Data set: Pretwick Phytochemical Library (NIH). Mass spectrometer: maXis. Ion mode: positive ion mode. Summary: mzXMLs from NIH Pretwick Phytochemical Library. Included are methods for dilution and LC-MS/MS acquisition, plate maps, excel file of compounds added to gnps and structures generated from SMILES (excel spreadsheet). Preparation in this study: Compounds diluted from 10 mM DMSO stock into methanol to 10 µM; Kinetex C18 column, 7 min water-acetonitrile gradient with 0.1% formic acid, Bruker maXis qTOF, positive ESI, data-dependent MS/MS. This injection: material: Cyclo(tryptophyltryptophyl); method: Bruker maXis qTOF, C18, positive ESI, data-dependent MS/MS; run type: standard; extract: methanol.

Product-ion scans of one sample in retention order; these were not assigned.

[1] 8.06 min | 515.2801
ProductMz, I
104.9972, 137
115.0227, 168
116.0564, 156
133.0306, 133
143.0156, 999
144.0175, 172
145.0108, 137
158.9608, 126
162.0317, 126
162.9323, 61
163.0238, 61
172.1177, 164
176.9685, 160
184.8948, 126
185.8974, 103
203.7976, 168
220.0602, 164
226.9492, 122
248.9827, 141
262.0216, 160
279.2278, 145
285.0209, 122
303.2596, 153
311.9720, 229
330.2190, 126
342.0780, 175
358.2396, 88
402.2780, 217
410.3495, 114
468.0781, 168
485.2803, 126
512.1856, 107
512.8299, 172
513.3665, 103
513.4611, 168

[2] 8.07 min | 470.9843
ProductMz, I
100.0732, 188
108.9150, 171
116.0516, 718
118.0466, 151
125.0609, 118
128.1459, 265
172.1140, 999
173.1136, 171
174.0917, 94
174.1101, 228
175.9348, 77
184.8894, 155
202.9291, 94
208.0702, 143
218.0689, 179
221.9775, 82
226.1123, 69
268.0194, 163
288.0293, 188
296.0147, 126
329.1060, 102
335.2215, 151
393.1651, 196
394.1404, 102
425.3240, 130
468.3581, 139
469.3139, 171

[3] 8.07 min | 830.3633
ProductMz, I
148.1141, 338
171.0798, 361
173.0665, 453
173.1477, 346
183.0672, 338
184.8813, 346
231.1196, 361
242.1488, 423
243.1402, 384
252.8667, 346
269.8758, 377
294.9489, 369
295.1208, 338
316.1905, 354
316.9979, 354
317.1644, 361
334.1618, 999
357.1472, 330
367.2419, 469
391.2574, 377
400.2487, 330
401.2448, 346
421.9936, 346
456.1334, 361
463.2637, 338
484.2680, 330
486.2950, 407
537.3928, 446
577.3810, 330
598.3993, 722
632.9102, 346
656.4199, 561
658.4394, 407
769.5804, 361
770.5471, 592
828.5572, 876

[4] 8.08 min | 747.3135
ProductMz, I
97.1051, 323
161.0968, 423
205.0846, 515
208.0932, 353
210.0801, 392
223.0928, 331
233.0859, 353
235.1703, 346
251.0029, 392
251.0923, 576
252.0931, 384
266.2101, 315
268.0903, 323
268.9546, 315
269.1017, 338
291.0807, 377
295.1559, 346
312.1462, 407
351.1032, 384
358.1642, 323
382.2281, 353
403.2037, 338
464.2409, 999
475.3052, 338
485.0567, 423
489.3926, 338
515.3253, 315
537.4017, 638
555.3945, 377
575.3495, 569
632.4011, 346
635.3821, 338
688.4595, 315
744.5165, 592
744.5459, 630
745.5196, 653

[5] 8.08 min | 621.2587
ProductMz, I
115.0131, 343
129.9940, 292
145.9663, 314
167.0146, 335
168.9431, 299
170.9366, 270
181.0987, 343
188.9490, 328
198.9794, 284
225.9477, 299
240.9591, 999
241.9600, 284
241.9947, 321
242.9572, 532
298.2859, 299
320.0027, 335
336.3338, 284
340.3469, 321
360.2086, 277
409.1428, 467
485.7978, 335
529.6689, 292
532.4344, 292
537.3956, 605
554.3778, 423
577.3433, 387
579.3290, 394
584.3842, 423
584.8798, 525
590.3507, 387
614.6039, 292
618.3743, 343
618.4388, 299
619.4481, 620
619.5032, 394
619.6370, 277

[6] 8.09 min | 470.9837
ProductMz, I
104.8515, 74
116.0547, 260
117.0563, 102
123.1189, 72
128.1468, 84
130.9853, 117
163.1561, 126
171.9765, 129
172.1162, 999
173.1214, 340
174.1129, 74
221.1748, 99
232.0586, 107
249.0677, 312
250.1146, 94
256.9850, 97
268.0482, 74
286.0300, 92
287.0272, 82
288.0295, 109
293.1899, 87
298.1624, 72
322.1677, 84
333.1988, 87
361.1940, 136
362.1871, 94
362.2325, 72
368.3376, 77
396.1425, 107
401.1613, 117
414.2697, 99
417.2443, 99
451.3093, 104
469.3793, 84

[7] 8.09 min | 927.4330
ProductMz, I
413.2667, 98
537.3934, 999
538.3987, 400
539.3969, 136

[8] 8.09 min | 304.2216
ProductMz, I
131.0947, 280
158.0988, 303
212.2329, 999
219.1932, 257
258.2308, 126
302.1656, 217
302.2936, 91

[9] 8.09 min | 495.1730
ProductMz, I
108.0817, 379
109.0750, 666
132.9906, 494
156.1306, 460
158.9667, 999
171.0616, 505
184.8895, 540
190.9350, 425
223.0494, 391
226.9483, 356
233.1179, 482
234.8074, 356
237.1064, 494
305.0404, 574
338.3811, 322
354.7939, 460
357.9987, 345
384.3753, 402
391.2065, 264
409.7492, 184
413.2657, 379
417.3744, 551
428.3217, 195
437.9851, 356
492.8022, 505
493.2132, 735
493.2884, 391
493.3277, 436

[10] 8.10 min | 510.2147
ProductMz, I
116.0507, 551
117.0886, 568
122.0921, 792
136.1071, 534
173.1137, 999
184.8868, 740
196.1262, 689
200.8564, 723
221.0413, 775
233.0146, 672
271.1493, 551
276.0478, 982
306.8854, 551
318.7901, 585
341.1398, 689
341.8165, 568
372.1684, 810
385.1717, 620
404.7929, 792
428.1199, 620
433.2497, 999
472.3250, 654
476.2606, 585
507.3564, 723
507.3912, 603
508.3242, 878
508.5171, 706

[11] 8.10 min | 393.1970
ProductMz, I
121.0284, 86
148.9939, 43
149.0235, 999
150.0259, 383
151.0008, 45
151.0693, 51
161.0125, 64
199.0328, 54
227.1011, 45
252.1552, 58
281.1719, 59
311.1292, 61
373.1199, 53
374.2241, 48
378.1692, 61
391.1631, 78
391.2025, 81

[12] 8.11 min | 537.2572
ProductMz, I
105.0046, 395
129.9896, 317
155.0705, 333
175.0306, 341
184.8881, 333
195.1269, 364
199.0918, 372
207.0296, 364
209.9867, 294
260.8761, 294
284.2925, 271
287.1520, 418
292.6960, 341
293.1388, 325
301.8751, 410
312.3415, 256
318.7901, 287
335.3056, 403
390.3095, 271
432.1030, 256
450.7303, 248
455.9042, 349
462.2365, 263
470.6699, 310
495.3053, 999
496.2938, 349
497.3042, 380
529.8342, 325
531.9436, 287
537.2609, 287

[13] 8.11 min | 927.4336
ProductMz, I
413.2645, 74
537.3935, 999
538.3963, 371
539.3943, 111

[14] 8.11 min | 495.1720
ProductMz, I
108.0837, 639
129.9850, 699
143.8581, 739
158.9659, 759
184.8895, 779
212.1727, 999
217.1159, 999
226.9572, 459
240.7246, 659
287.1482, 699
296.9090, 979
298.3343, 439
299.1392, 699
301.1390, 599
302.7956, 679
315.1865, 739
329.4060, 459
336.8143, 719
351.8087, 419
363.2029, 839
390.1911, 879
394.3106, 619
413.2678, 639
467.8288, 839
474.4685, 459
489.9347, 859
493.2265, 459
493.3156, 859
493.3607, 500

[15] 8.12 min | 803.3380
ProductMz, I
158.9759, 41
168.0065, 42
171.0013, 40
226.9557, 63
301.1400, 130
302.1388, 67
413.2654, 999
414.2696, 262
415.2759, 93
801.5047, 51

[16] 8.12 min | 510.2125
ProductMz, I
108.0796, 764
116.0593, 984
122.0946, 456
124.0903, 705
153.8165, 588
166.0875, 617
172.1159, 779
174.9385, 558
180.7963, 456
240.9063, 647
255.0585, 808
270.3143, 441
285.7945, 558
298.2792, 470
301.1390, 514
314.8226, 411
338.1140, 676
357.1520, 632
363.7949, 485
371.1635, 999
382.1817, 485
411.1646, 661
413.2710, 558
438.2310, 529
441.3445, 676
487.3171, 456
507.3406, 382
508.2480, 529
508.5782, 514
508.5864, 382

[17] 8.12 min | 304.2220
ProductMz, I
126.0802, 139
212.2354, 999
212.8719, 73
213.2409, 266
222.2535, 97
275.1656, 200

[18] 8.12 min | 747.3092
ProductMz, I
143.0833, 190
177.0840, 280
177.1063, 177
187.0798, 200
188.0802, 150
205.0857, 263
206.0878, 333
206.1428, 173
224.8752, 157
233.0802, 257
234.0782, 160
251.0906, 999
252.1031, 366
252.8776, 163
269.0997, 257
279.1648, 187
291.0910, 143
320.1703, 160
353.3035, 167
401.8473, 180
463.2340, 170
489.3666, 160
554.4184, 270
575.3536, 250
576.3519, 183
636.3621, 153
664.9296, 200
680.4688, 177
687.4803, 163
688.4794, 207
688.4921, 177
689.5249, 167
744.5258, 243
744.5861, 257
745.1591, 147
745.4935, 160

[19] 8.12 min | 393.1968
ProductMz, I
109.9414, 112
116.0679, 115
121.0258, 160
139.0390, 142
144.0204, 94
149.0239, 999
150.0255, 142
151.0791, 54
158.9609, 118
167.0405, 127
174.1313, 112
243.1511, 145
267.0358, 76
279.0152, 118
286.0503, 130
333.9367, 45
375.1796, 73
393.1980, 221

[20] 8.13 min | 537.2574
ProductMz, I
132.9881, 637
153.9002, 695
184.8929, 753
194.0910, 521
197.9754, 564
199.7942, 463
234.2098, 622
265.9697, 478
282.2822, 521
285.8142, 550
297.2931, 593
346.9757, 550
352.2488, 492
363.7798, 449
369.2103, 999
370.2021, 593
371.1652, 666
371.2151, 695
373.1386, 507
387.1501, 709
388.2748, 593
388.6593, 536
392.1946, 507
400.1330, 536
429.4917, 622
455.7166, 637
468.4008, 478
489.1194, 492
495.2895, 796
534.8202, 521

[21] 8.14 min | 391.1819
ProductMz, I
121.0298, 179
122.0302, 147
136.1162, 208
138.1017, 130
149.0232, 999
150.0249, 143
150.0434, 281
215.0229, 139
216.0807, 147
245.2220, 167
262.0214, 94
271.2505, 110
280.1496, 82
298.1620, 118
350.2793, 188
359.2458, 163
362.1866, 143
364.1968, 147
375.1867, 77
387.7143, 151
389.2088, 159

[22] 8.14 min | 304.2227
ProductMz, I
104.9349, 200
185.1166, 356
187.8862, 94
193.1578, 287
212.2288, 999
212.8774, 212
238.0417, 94
276.1499, 231
290.1440, 169

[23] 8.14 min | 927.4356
ProductMz, I
159.8024, 60
162.1254, 45
169.8921, 49
226.9469, 41
283.0351, 55
301.1410, 41
361.3538, 50
413.2677, 63
424.4007, 45
444.2713, 54
447.9069, 49
464.7381, 51
528.0660, 48
537.3914, 999
538.3970, 233
539.2524, 44
539.4009, 145
540.3915, 45
555.2681, 50
619.4979, 55
664.9183, 41
687.4089, 41
739.8596, 47
923.0034, 67
924.0240, 65
924.5616, 57

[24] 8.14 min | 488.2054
ProductMz, I
103.9850, 830
123.0944, 609
129.9916, 728
130.1619, 847
144.0751, 999
146.0623, 880
158.9632, 575
172.9329, 85
184.8919, 880
194.2047, 169
197.9978, 609
231.8188, 813
261.1941, 85
286.0330, 457
289.1178, 186
342.7992, 322
381.2207, 85
422.3040, 406
454.2816, 609
485.3390, 795
486.3819, 525

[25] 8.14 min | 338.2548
ProductMz, I
95.0955, 431
125.0987, 358
142.1205, 431
180.9700, 293
198.1799, 431
256.2546, 999

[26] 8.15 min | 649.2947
ProductMz, I
109.8849, 421
149.0602, 480
158.9596, 441
190.9155, 392
195.0683, 500
213.0746, 931
226.9520, 627
226.9808, 411
231.0831, 372
238.2782, 402
242.9212, 783
244.2319, 402
251.0468, 382
252.8823, 411
305.1825, 470
306.1812, 392
344.6774, 480
380.1529, 470
384.4216, 372
396.2568, 382
416.3458, 460
416.8576, 411
420.7595, 392
442.3479, 402
454.8672, 421
462.2915, 421
475.1031, 362
477.3128, 999
535.3258, 411
537.3409, 705
538.3377, 441
589.4592, 578
619.4211, 402
621.3413, 362
646.4291, 362
647.4499, 999

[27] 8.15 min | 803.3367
ProductMz, I
161.1234, 427
226.9451, 999
241.8057, 398
243.9412, 398
290.2051, 378
301.1351, 378
301.2076, 398
302.1442, 417
304.7133, 330
327.9010, 437
329.2352, 417
340.2063, 417
357.1364, 427
364.8086, 514
367.2531, 437
404.1440, 330
413.2657, 999
414.2592, 621
416.5001, 398
426.8643, 398
433.3693, 388
441.3481, 349
465.2145, 427
515.1216, 398
517.0568, 330
537.3813, 786
539.4142, 437
595.3124, 388
604.4668, 427
618.9135, 388
740.6501, 388
747.4873, 466
770.0713, 388
770.6678, 349
799.3844, 398
801.4340, 378

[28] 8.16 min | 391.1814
ProductMz, I
143.9773, 279
149.0222, 999
150.0264, 224
167.0352, 236
202.8979, 182
269.2386, 164
279.1553, 260
309.1556, 54
388.3888, 260
389.1697, 254
389.2561, 472

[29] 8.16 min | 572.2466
ProductMz, I
97.0404, 362
102.8678, 370
107.0886, 464
120.1622, 425
128.9500, 330
150.9811, 527
159.1113, 401
175.0542, 425
175.1099, 338
176.1156, 362
181.1683, 543
202.1214, 999
204.1273, 346
220.1340, 291
222.1406, 354
248.1267, 676
262.8727, 307
266.1364, 952
287.1484, 322
290.8294, 307
348.1484, 755
371.1637, 621
384.1682, 307
400.2435, 543
401.2455, 669
428.4244, 480
460.2655, 377
461.2615, 558
462.2490, 307
505.3397, 291
512.3657, 503
513.3611, 637
514.3815, 330
564.1202, 433
568.6483, 330
570.3965, 417

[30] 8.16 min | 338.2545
ProductMz, I
95.0859, 703
109.1020, 740
111.0795, 647
114.9918, 999
121.0977, 629
128.1062, 629
135.1173, 814
139.1116, 314
175.0910, 777
184.8839, 721
198.2221, 500
202.8554, 870
224.1235, 240
238.1402, 574
320.3339, 703
322.2389, 684
323.1827, 962
336.2316, 518

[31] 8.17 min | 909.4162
ProductMz, I
107.0433, 604
136.0118, 465
158.9582, 442
160.1146, 546
197.9728, 465
202.1898, 523
226.9520, 999
227.9595, 662
236.1939, 523
238.9117, 523
242.9244, 558
249.1240, 488
265.9569, 430
279.2610, 442
282.9482, 476
307.8343, 418
311.0131, 453
322.1349, 558
362.9308, 651
369.2163, 534
430.9232, 593
434.2401, 453
460.0650, 511
465.2448, 651
471.9398, 465
489.1329, 534
496.9459, 500
513.8806, 465
537.3953, 848
567.4198, 476
597.9330, 453
682.4352, 558
694.7812, 558
757.5584, 430
852.5786, 442
901.5956, 430

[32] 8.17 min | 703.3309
ProductMz, I
107.9513, 314
134.9994, 282
158.9639, 677
185.8974, 371
194.9322, 298
197.9672, 435
226.9497, 355
265.9471, 355
278.9817, 298
281.9381, 371
340.1515, 330
362.9182, 467
365.1434, 314
367.1408, 508
392.1870, 338
403.7962, 395
465.6828, 347
472.0955, 355
479.2592, 999
482.2554, 322
536.3174, 322
554.3684, 403
591.3862, 564
592.3814, 548
596.8434, 363
616.7817, 371
620.4200, 338
644.4330, 306
657.9525, 435
672.4222, 306
675.7758, 330
699.8897, 427
699.9266, 338
699.9634, 330
701.4883, 806
701.6494, 363

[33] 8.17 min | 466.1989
ProductMz, I
102.9304, 826
122.0963, 884
125.0609, 845
128.9636, 672
172.1148, 288
173.1241, 577
181.0558, 999
184.8921, 538
191.1082, 922
204.0932, 519
227.0290, 730
228.1308, 749
283.9501, 596
286.0265, 519
335.1923, 692
344.1457, 768
359.2007, 211
366.2204, 960
381.1471, 596
383.1859, 807
401.2646, 480
407.1947, 672
428.1608, 500
428.2596, 519
429.3146, 269

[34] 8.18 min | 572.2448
ProductMz, I
129.9873, 510
152.0469, 414
174.1316, 478
175.1139, 361
202.1219, 478
206.0427, 404
208.1163, 457
220.1373, 489
223.0672, 372
227.9537, 648
230.1132, 393
248.1299, 999
249.1293, 584
266.1417, 669
285.0446, 436
288.1099, 478
301.1769, 382
301.2011, 372
313.2813, 552
325.8145, 361
328.0239, 382
365.1246, 436
445.2960, 382
460.2478, 712
460.3514, 372
501.3349, 457
512.3741, 404
513.3892, 542
539.4010, 382
553.3757, 351
569.3208, 500
569.6505, 574
570.3300, 340
570.3775, 478
570.7008, 404

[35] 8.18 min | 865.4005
ProductMz, I
116.0571, 771
129.9827, 648
158.9684, 894
172.1123, 824
232.2800, 666
270.0329, 946
285.0614, 736
291.9065, 753
318.9037, 876
320.8669, 666
323.1686, 806
329.2470, 911
355.0788, 666
362.7706, 771
371.1733, 666
421.7894, 648
471.0856, 648
473.0865, 648
477.3146, 666
490.5123, 806
518.0490, 894
537.4060, 718
546.0590, 753
546.3335, 648
546.5521, 648
587.3809, 876
694.3936, 788
694.4460, 771
710.3011, 701
720.5323, 701
731.4449, 666
755.5499, 666
786.5236, 999
797.4368, 859
835.6551, 806
861.5344, 666

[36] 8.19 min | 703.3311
ProductMz, I
177.1248, 523
221.9788, 511
226.9499, 987
236.9808, 604
265.9605, 488
270.0395, 546
349.8840, 511
382.9368, 406
385.1795, 476
389.4252, 523
403.2048, 453
429.0881, 523
461.2489, 592
461.2913, 592
479.2506, 685
480.2724, 592
481.2900, 860
487.3214, 465
499.1092, 604
513.8763, 581
521.8656, 581
536.3223, 546
546.0079, 604
551.5327, 453
591.0911, 430
591.3826, 999
591.4369, 453
592.3882, 848
593.3799, 430
593.4111, 523
620.4365, 534
631.4243, 557
643.3880, 430
700.2745, 523
700.6486, 465
701.5058, 511

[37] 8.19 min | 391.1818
ProductMz, I
149.0228, 999
174.1269, 393
185.1331, 123
190.0011, 404
203.1079, 438
226.9451, 348
235.7324, 359
245.2317, 337
252.9839, 573
253.1644, 382
256.0415, 370
260.2432, 640
277.0671, 270
277.1533, 180
279.2812, 112
279.3311, 236
280.0500, 146
337.2727, 471
389.1779, 517
389.2407, 370
389.3546, 180

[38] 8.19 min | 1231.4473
ProductMz, I
175.1122, 389
217.0944, 354
226.9536, 654
265.9559, 362
269.8596, 407
326.3571, 362
355.1425, 362
370.1957, 407
413.9011, 398
430.9134, 416
437.8810, 389
443.2782, 398
464.8674, 380
466.2287, 389
510.7950, 371
537.3939, 451
641.8190, 451
703.4223, 442
704.4213, 469
842.5206, 380
907.5701, 389
937.5582, 539
938.6093, 380
954.5061, 407
955.5518, 433
993.5971, 619
994.6495, 398
995.6290, 362
1122.6584, 371
1157.6897, 354
1177.7323, 451
1198.7461, 902
1199.7684, 999
1200.7670, 725
1227.2756, 407
1229.0034, 469

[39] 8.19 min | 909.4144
ProductMz, I
129.9898, 487
158.9684, 536
159.0587, 402
174.9411, 402
212.9735, 439
226.9443, 999
243.9555, 536
259.9222, 390
261.1526, 573
285.8112, 390
293.8616, 390
294.1005, 512
315.0839, 634
322.2105, 548
335.0031, 536
339.1393, 426
343.9835, 463
357.1519, 500
362.3348, 463
371.1158, 402
381.2795, 439
414.7802, 536
426.2606, 609
461.2657, 439
477.3253, 731
481.2947, 402
505.5951, 439
517.3154, 414
537.3998, 414
599.0532, 451
600.4960, 463
697.4545, 500
698.6271, 402
755.3365, 548
905.6304, 585
907.6180, 755

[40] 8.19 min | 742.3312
ProductMz, I
106.0491, 544
126.0221, 506
143.1380, 595
161.0655, 784
184.8847, 519
187.0771, 873
205.0809, 999
218.1278, 658
226.9520, 557
233.0814, 557
234.1552, 962
241.0515, 506
251.0872, 898
279.0783, 544
293.1728, 595
317.1717, 493
328.8102, 658
331.1891, 544
371.1657, 493
433.3035, 557
437.2107, 506
444.1959, 569
461.5649, 506
529.3577, 595
572.3681, 531
579.6263, 506
630.3948, 835
682.5240, 544
684.5063, 848
685.5743, 557
699.9218, 632
708.3875, 670
738.5102, 999
739.4908, 696
739.5229, 531
740.4669, 632
